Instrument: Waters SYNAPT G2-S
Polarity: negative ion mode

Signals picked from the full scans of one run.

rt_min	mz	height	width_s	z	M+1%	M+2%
5.91	160.937	1.4e2	8	-	-	-
5.92	143.936	2.3e2	14	-	-	-
5.92	184.877	1.6e2	17	-	-	-
5.96	389.986	1.5e2	16	-	-	-
5.98	114.989	1.7e2	13	-	-	-
5.99	190.927	2.9e2	13	-	-	-
5.99	166.910	1.3e2	13	-	-	-
6.01	284.267	1.3e2	11	-	-	-
6.03	352.852	2.0e2	10	-	-	-
6.03	100.933	1.7e2	15	-	-	-
6.03	243.879	1.7e2	11	-	-	-
6.07	218.981	2.4e2	21	-	-	-
6.07	386.010	2.2e2	14	-	-	-
6.47	452.875	3.0e2	9	-	-	-
6.56	316.947	1.9e2	10	-	-	-
6.58	442.900	2.4e2	11	-	-	-
6.59	178.979	2.5e2	11	-	-	-
6.62	268.868	2.8e2	54	-	-	-
6.62	440.888	2.5e2	10	-	-	-
6.64	146.939	2.9e2	9	-	-	-
6.67	439.309	2.8e2	12	-	-	-
6.67	453.137	2.2e2	8	-	-	-
6.69	453.153	2.7e2	9	-	-	-
6.71	190.929	2.9e2	8	-	-	-
6.71	434.868	2.7e2	15	-	-	-
6.71	311.168	2.5e2	18	-	-	-
6.72	450.696	3.1e2	9	-	-	-
6.72	908.522	2.2e2	9	-	-	-
6.82	438.961	2.9e2	11	-	-	-
6.82	909.477	2.2e2	11	-	-	-
6.82	240.910	1.7e2	9	-	-	-
6.87	150.916	2.9e2	10	-	-	-
6.87	499.170	2.1e2	11	-	-	-
6.91	178.949	2.6e2	10	-	-	-
6.94	450.875	2.6e2	7	-	-	-
6.94	378.918	1.5e2	7	-	-	-
6.99	310.930	3.1e2	33	-	-	-
6.99	910.638	2.4e2	17	-	-	-
6.99	325.183	1.6e2	9	-	-	-
7.00	450.717	2.0e2	10	-	-	-
7.02	437.975	2.5e2	11	-	-	-
7.02	446.905	2.1e2	11	-	-	-
7.02	450.390	2.1e2	4	-	-	-
7.04	411.975	2.8e2	31	-	-	-
7.04	450.633	2.3e2	9	-	-	-
7.06	457.854	2.4e2	6	-	-	-
7.09	401.030	2.6e2	10	-	-	-
7.09	195.913	2.2e2	11	-	-	-
7.11	224.067	3.0e2	12	-	-	-
7.11	196.985	2.8e2	22	-	-	-
7.12	171.946	2.4e2	25	-	-	-
7.12	918.376	1.6e2	9	-	-	-
7.17	135.971	1.7e2	5	-	-	-
7.19	216.854	2.3e2	5	-	-	-
7.22	419.169	2.7e2	7	-	-	-
7.24	297.117	3.1e2	44	-	-	-
7.26	310.930	2.4e2	28	-	-	-
7.31	207.931	2.0e2	8	-	-	-
7.31	114.934	1.9e2	16	-	-	-
7.32	310.927	2.4e2	10	-	-	-
7.35	316.947	2.8e2	14	-	-	-
7.35	594.235	2.3e2	16	-	-	-
7.39	134.047	1.8e2	14	-	-	-
7.40	151.012	1.9e2	10	-	-	-
7.42	160.936	1.9e2	21	-	-	-
7.44	320.885	2.4e2	14	-	-	-
7.44	118.966	1.5e2	10	-	-	-
7.54	101.941	2.8e2	19	-	-	-
7.54	522.046	2.6e2	21	-	-	-
7.57	197.154	2.9e2	7	-	-	-
7.57	135.971	2.4e2	22	-	-	-
7.59	114.934	2.4e2	100	-	-	-
7.59	144.924	1.9e2	15	-	-	-
7.62	118.926	2.7e2	12	-	-	-
7.62	192.928	2.5e2	31	-	-	-
7.62	178.949	2.0e2	27	-	-	-
7.62	316.947	1.6e2	19	-	-	-
7.64	297.151	2.2e2	24	-	-	-
7.64	171.947	2.2e2	92	-	-	-
7.66	401.035	1.8e2	14	-	-	-
7.69	457.087	2.4e2	11	-	-	-
7.74	177.903	1.7e2	21	-	-	-
7.75	594.236	2.1e2	11	-	-	-
7.75	397.225	1.2e2	4	-	-	-
7.77	157.012	2.5e2	11	-	-	-
7.77	313.238	2.3e2	12	-	-	-
7.79	151.013	2.0e2	19	-	-	-
7.79	322.887	1.3e2	14	-	-	-
7.80	411.974	1.7e2	13	-	-	-
7.80	150.915	1.6e2	17	-	-	-
7.82	301.157	2.5e2	10	-	-	-
7.84	458.085	2.6e2	8	-	-	-
7.94	136.892	2.6e2	22	-	-	-
7.97	284.267	1.5e2	17	-	-	-
7.99	213.015	2.1e2	18	-	-	-
8.00	499.173	2.5e2	19	-	-	-
8.00	344.153	2.2e2	8	-	-	-
8.00	339.199	2.1e2	16	-	-	-
8.00	104.954	1.3e2	10	-	-	-
8.00	381.229	1.3e2	13	-	-	-
8.02	325.148	2.8e2	6	-	-	-
8.02	429.026	1.3e2	14	-	-	-
8.06	301.156	2.5e2	11	-	-	-
8.06	241.181	2.3e2	23	-	-	-
8.06	375.160	1.8e2	8	-	-	-
8.08	377.272	1.9e2	8	-	-	-
8.10	128.928	3.0e2	37	-	-	-
8.10	792.381	2.9e2	23	-	-	-
8.10	231.932	2.1e2	19	-	-	-
8.12	193.088	2.7e2	18	-	-	-
8.12	279.161	2.0e2	11	-	-	-
8.12	179.073	1.5e2	13	-	-	-
8.14	323.220	1.7e2	22	-	-	-
8.14	119.946	1.5e2	18	-	-	-
8.15	102.933	1.8e2	19	-	-	-
8.15	474.092	1.6e2	9	-	-	-
8.15	294.181	1.5e2	12	-	-	-
8.15	186.114	1.4e2	8	-	-	-
8.17	157.013	2.9e2	15	-	-	-
8.17	102.971	1.7e2	6	-	-	-
8.19	134.048	1.9e2	20	-	-	-
8.20	297.243	2.1e2	15	-	-	-
8.20	104.954	1.7e2	7	-	-	-
8.20	328.903	1.6e2	5	-	-	-
8.20	242.179	1.5e2	12	-	-	-
8.22	200.880	1.6e2	13	-	-	-
8.22	125.097	1.2e2	7	-	-	-
8.27	157.932	2.9e2	9	-	-	-
8.27	344.151	1.9e2	8	-	-	-
8.27	144.923	1.8e2	20	-	-	-
8.30	337.204	2.5e2	16	-	-	-
8.30	151.013	2.1e2	17	-	-	-
8.32	396.889	2.6e2	8	-	-	-
8.34	420.171	2.6e2	32	-	-	-
8.34	369.226	2.0e2	4	-	-	-
8.35	104.954	1.8e2	23	-	-	-
8.35	431.191	1.6e2	16	-	-	-
8.37	328.903	2.5e2	8	-	-	-
8.39	213.014	1.7e2	12	-	-	-
8.40	341.231	3.0e2	16	-	-	-
8.40	186.113	1.9e2	12	-	-	-
8.40	594.237	1.5e2	7	-	-	-
8.40	101.941	1.3e2	5	-	-	-
8.42	279.166	2.7e2	10	-	-	-
8.42	118.927	2.6e2	13	-	-	-
8.42	474.089	2.4e2	15	-	-	-
8.42	146.925	1.9e2	12	-	-	-
8.45	160.936	2.8e2	12	-	-	-
8.45	302.160	2.7e2	12	-	-	-
8.45	381.229	1.4e2	12	-	-	-
8.47	397.224	1.3e2	14	-	-	-
8.48	339.161	2.3e2	17	-	-	-
8.50	468.896	1.2e2	12	-	-	-
8.54	375.161	3.0e2	12	-	-	-
8.54	196.984	1.4e2	12	-	-	-
8.57	715.446	2.1e2	10	-	-	-
8.59	759.466	3.0e2	6	-	-	-
8.59	135.972	2.8e2	11	-	-	-
8.59	157.012	2.4e2	17	-	-	-
8.59	243.197	2.2e2	14	-	-	-
8.60	297.116	2.4e2	9	-	-	-
8.65	119.947	2.5e2	16	-	-	-
8.67	295.226	3.0e2	23	-	-	-
8.67	332.921	2.5e2	12	-	-	-
8.67	179.071	1.6e2	18	-	-	-
8.70	186.113	1.4e2	10	-	-	-
8.72	146.963	2.7e2	6	-	-	-
8.74	168.989	2.4e2	19	-	-	-
8.74	187.943	2.0e2	7	-	-	-
8.74	235.925	1.9e2	10	-	-	-
8.74	379.267	1.8e2	12	-	-	-
8.77	283.079	1.2e2	9	-	-	-
8.82	328.903	2.5e2	11	-	-	-
8.82	237.117	1.7e2	7	-	-	-
8.82	134.048	1.3e2	13	-	-	-
8.92	265.163	2.4e2	6	-	-	-
8.92	298.247	2.4e2	12	-	-	-
8.92	451.303	1.9e2	8	-	-	-
8.95	146.940	2.7e2	7	-	-	-
8.97	379.265	2.1e2	9	-	-	-
8.97	328.902	1.6e2	9	-	-	-
9.00	573.175	2.2e2	9	-	-	-
9.00	294.182	1.7e2	10	-	-	-
9.02	321.209	2.3e2	10	-	-	-
9.02	552.247	2.0e2	16	-	-	-
9.07	313.276	3.0e2	7	-	-	-
9.07	186.115	1.7e2	8	-	-	-
9.08	351.182	2.2e2	19	-	-	-
9.10	206.899	1.7e2	12	-	-	-
9.12	332.921	2.2e2	12	-	-	-
9.12	283.226	1.6e2	8	-	-	-
9.14	233.972	2.6e2	12	-	-	-
9.18	309.173	2.1e2	12	-	-	-
9.18	174.002	1.6e2	7	-	-	-
9.22	341.139	2.8e2	12	-	-	-
9.27	681.521	1.9e2	13	-	-	-
9.27	171.947	1.8e2	12	-	-	-
9.27	341.104	1.4e2	4	-	-	-
9.30	119.947	2.8e2	25	-	-	-
9.30	177.903	2.7e2	17	-	-	-
9.30	553.243	1.9e2	7	-	-	-
9.32	121.029	2.8e2	19	-	-	-
9.32	264.854	2.1e2	17	-	-	-
9.34	149.994	3.0e2	21	-	-	-
9.34	250.144	2.9e2	18	-	-	-
9.34	101.941	2.0e2	12	-	-	-
9.34	204.127	1.5e2	15	-	-	-
9.36	199.851	3.1e2	18	-	-	-
9.36	311.200	2.0e2	10	-	-	-
9.36	325.275	1.4e2	8	-	-	-
9.36	500.762	1.4e2	8	-	-	-
9.40	154.947	2.5e2	10	-	-	-
9.40	100.926	1.4e2	9	-	-	-
9.42	452.921	3.1e2	17	-	-	-
9.42	416.882	2.7e2	15	-	-	-
9.42	178.051	1.7e2	7	-	-	-
9.45	723.575	2.7e2	16	-	-	-
9.45	272.819	1.9e2	15	-	-	-
9.45	610.812	1.8e2	11	-	-	-
9.45	104.954	1.8e2	24	-	-	-
9.47	484.867	2.7e2	9	-	-	-
9.47	553.242	2.6e2	15	-	-	-
9.47	135.895	2.4e2	46	-	-	-
9.47	351.183	2.2e2	8	-	-	-
9.47	510.791	1.8e2	11	-	-	-
9.48	337.204	2.9e2	40	-	-	-
9.50	374.812	2.4e2	9	-	-	-
9.50	333.260	2.0e2	10	-	-	-
9.50	254.905	1.9e2	11	-	-	-
9.50	174.002	1.9e2	9	-	-	-
9.52	240.929	2.1e2	11	-	-	-
9.55	277.144	2.5e2	8	-	-	-
9.55	442.806	2.4e2	11	-	-	-
9.55	244.976	1.6e2	11	-	-	-
9.55	239.836	1.3e2	9	-	-	-
9.56	348.816	2.7e2	8	-	-	-
9.58	353.198	2.5e2	4	-	-	-
9.58	691.535	2.3e2	15	-	-	-
9.62	146.983	2.1e2	13	-	-	-
9.62	254.907	1.7e2	9	-	-	-
9.67	416.879	2.9e2	20	-	-	-
9.67	233.157	2.7e2	10	-	-	-
9.67	381.231	2.2e2	19	-	-	-
9.67	471.327	1.4e2	7	-	-	-
9.68	177.903	2.1e2	9	-	-	-
9.68	458.866	2.0e2	19	-	-	-
9.70	138.020	2.9e2	20	-	-	-
9.70	186.113	2.6e2	51	-	-	-
9.73	552.855	2.3e2	9	-	-	-
9.73	344.151	2.0e2	10	-	-	-
9.75	233.972	2.8e2	20	-	-	-
9.75	621.355	1.3e2	8	-	-	-
9.76	145.928	2.0e2	10	-	-	-
9.76	500.841	1.9e2	9	-	-	-
9.76	526.852	1.8e2	7	-	-	-
9.78	381.225	2.5e2	12	-	-	-
9.78	333.262	2.1e2	21	-	-	-
9.78	390.879	2.1e2	23	-	-	-
9.78	253.217	1.8e2	6	-	-	-
9.80	254.904	2.6e2	23	-	-	-
9.82	416.884	2.4e2	16	-	-	-
9.82	292.986	2.2e2	36	-	-	-
9.82	763.571	2.2e2	19	-	-	-
9.82	373.168	1.6e2	11	-	-	-
9.83	380.270	3.1e2	34	-	-	-
9.83	400.908	2.9e2	24	-	-	-
9.83	235.100	2.4e2	14	-	-	-
9.83	128.960	1.9e2	15	-	-	-
9.83	327.253	1.8e2	13	-	-	-
9.85	449.308	2.9e2	22	-	-	-
9.85	384.934	2.6e2	29	-	-	-
9.85	173.082	2.6e2	11	-	-	-
9.85	263.132	2.1e2	14	-	-	-
9.87	432.854	1.8e2	7	-	-	-
9.88	154.947	2.0e2	10	-	-	-
9.88	426.832	2.0e2	9	-	-	-
9.91	316.952	2.5e2	9	-	-	-
9.91	174.887	2.4e2	26	-	-	-
9.91	723.575	2.3e2	6	-	-	-
9.93	321.207	3.0e2	22	-	-	-
9.93	174.002	2.9e2	38	-	-	-
9.93	484.871	2.1e2	11	-	-	-
9.95	297.242	3.0e2	22	-	-	-
9.95	212.911	2.4e2	6	-	-	-
9.95	265.951	1.4e2	7	-	-	-
9.96	373.163	2.3e2	22	-	-	-
9.98	434.188	3.1e2	26	-	-	-
9.98	439.378	2.9e2	10	-	-	-
9.98	395.388	2.8e2	16	-	-	-
9.98	498.927	2.3e2	18	-	-	-
9.98	341.002	2.2e2	23	-	-	-
9.98	340.210	2.2e2	6	-	-	-
9.98	141.924	1.5e2	8	-	-	-
10.05	322.797	2.6e2	12	-	-	-
10.05	442.801	2.2e2	7	-	-	-
10.05	458.777	1.6e2	9	-	-	-
10.07	641.418	2.4e2	9	-	-	-
10.07	326.185	1.8e2	6	-	-	-
10.10	283.080	1.6e2	7	-	-	-
10.10	390.784	1.4e2	11	-	-	-
10.13	339.201	2.9e2	6	-	-	-
10.13	195.906	2.3e2	19	-	-	-
10.13	132.900	1.9e2	25	-	-	-
10.15	100.926	2.4e2	16	-	-	-
10.18	214.859	2.8e2	62	-	-	-
10.18	129.928	1.7e2	6	-	-	-
10.18	307.263	1.7e2	11	-	-	-
10.20	325.103	3.1e2	13	-	-	-
10.20	223.841	2.2e2	40	-	-	-
10.20	988.789	1.6e2	10	-	-	-
10.22	597.396	2.0e2	8	-	-	-
10.22	182.951	2.0e2	11	-	-	-
10.22	250.144	1.7e2	6	-	-	-
10.22	348.894	1.6e2	8	-	-	-
10.23	379.213	2.6e2	21	-	-	-
10.23	290.858	2.5e2	43	-	-	-
10.23	213.017	1.5e2	8	-	-	-
10.23	125.927	1.3e2	17	-	-	-
10.25	485.345	3.1e2	10	-	-	-
10.25	449.033	2.9e2	16	-	-	-
10.25	485.083	2.7e2	7	-	-	-
10.25	442.802	2.0e2	9	-	-	-
10.25	328.810	1.8e2	6	-	-	-
10.25	498.928	1.8e2	14	-	-	-
10.25	378.752	1.8e2	9	-	-	-
10.28	367.069	3.0e2	10	-	-	-
10.28	709.547	1.9e2	9	-	-	-
10.28	401.120	1.9e2	11	-	-	-
10.30	381.177	2.7e2	12	-	-	-
10.30	389.070	2.6e2	9	-	-	-
10.30	316.779	2.3e2	37	-	-	-
10.30	212.910	2.2e2	24	-	-	-
10.30	366.097	1.5e2	13	-	-	-
10.30	327.123	1.5e2	8	-	-	-
10.31	174.887	2.2e2	14	-	-	-
10.31	277.148	2.1e2	23	-	-	-
10.33	323.813	1.9e2	10	-	-	-
10.35	296.794	3.0e2	62	-	-	-
10.35	354.733	1.5e2	15	-	-	-
10.36	236.842	2.2e2	34	-	-	-
10.36	229.900	2.1e2	12	-	-	-
10.36	723.571	1.7e2	8	-	-	-
10.38	202.858	2.9e2	27	-	-	-
10.38	805.611	2.2e2	15	-	-	-
10.38	312.767	1.2e2	6	-	-	-
10.42	213.014	1.9e2	8	-	-	-
10.42	100.926	1.6e2	11	-	-	-
10.46	240.833	3.0e2	8	-	-	-
10.46	235.100	1.8e2	22	-	-	-
10.48	142.929	2.9e2	9	-	-	-
10.48	300.812	2.0e2	26	-	-	-
10.48	183.005	1.4e2	10	-	-	-
10.50	322.892	3.0e2	15	-	-	-
10.50	233.972	2.7e2	30	-	-	-
10.50	397.077	1.8e2	9	-	-	-
10.50	172.992	1.6e2	7	-	-	-
10.53	174.002	3.1e2	9	-	-	-
10.53	201.906	2.5e2	24	-	-	-
10.53	510.790	2.2e2	6	-	-	-
10.53	306.918	2.1e2	16	-	-	-
10.55	341.002	2.4e2	6	-	-	-
10.55	410.101	2.0e2	13	-	-	-
10.55	309.151	1.9e2	6	-	-	-
10.58	342.871	1.8e2	7	-	-	-
10.58	737.585	1.4e2	8	-	-	-
10.60	312.834	3.1e2	31	-	-	-
10.60	238.932	2.0e2	8	-	-	-
10.60	341.140	1.4e2	11	-	-	-
10.65	465.063	2.6e2	11	-	-	-
10.65	369.172	2.0e2	17	-	-	-
10.65	195.905	1.7e2	9	-	-	-
10.65	692.536	1.7e2	12	-	-	-
10.66	567.070	2.4e2	4	-	-	-
10.66	174.887	2.2e2	11	-	-	-
10.68	129.929	1.9e2	15	-	-	-
10.70	653.497	2.9e2	14	1	52	-
10.70	639.443	1.8e2	5	-	-	-
10.70	182.951	1.7e2	27	-	-	-
10.71	364.790	1.4e2	12	-	-	-
10.73	321.208	2.6e2	6	-	-	-
10.73	307.823	2.0e2	15	-	-	-
10.75	100.926	2.5e2	24	-	-	-
10.75	102.932	2.3e2	14	-	-	-
10.75	308.198	2.2e2	12	-	-	-
10.75	323.103	1.8e2	7	-	-	-
10.75	309.151	1.7e2	8	-	-	-
10.75	240.835	1.5e2	17	-	-	-
10.75	236.842	1.5e2	19	-	-	-
10.75	552.853	1.2e2	11	-	-	-
10.77	696.547	2.3e2	19	-	-	-
10.77	342.871	1.7e2	10	-	-	-
10.77	228.855	1.6e2	8	-	-	-
10.78	356.160	3.1e2	10	-	-	-
10.78	327.127	2.2e2	17	-	-	-
10.78	212.912	1.8e2	12	-	-	-
10.78	465.301	1.4e2	17	-	-	-
10.80	238.814	2.8e2	89	-	-	-
10.80	426.831	2.2e2	8	-	-	-
10.83	681.526	2.3e2	26	-	-	-
10.83	213.016	1.7e2	12	-	-	-
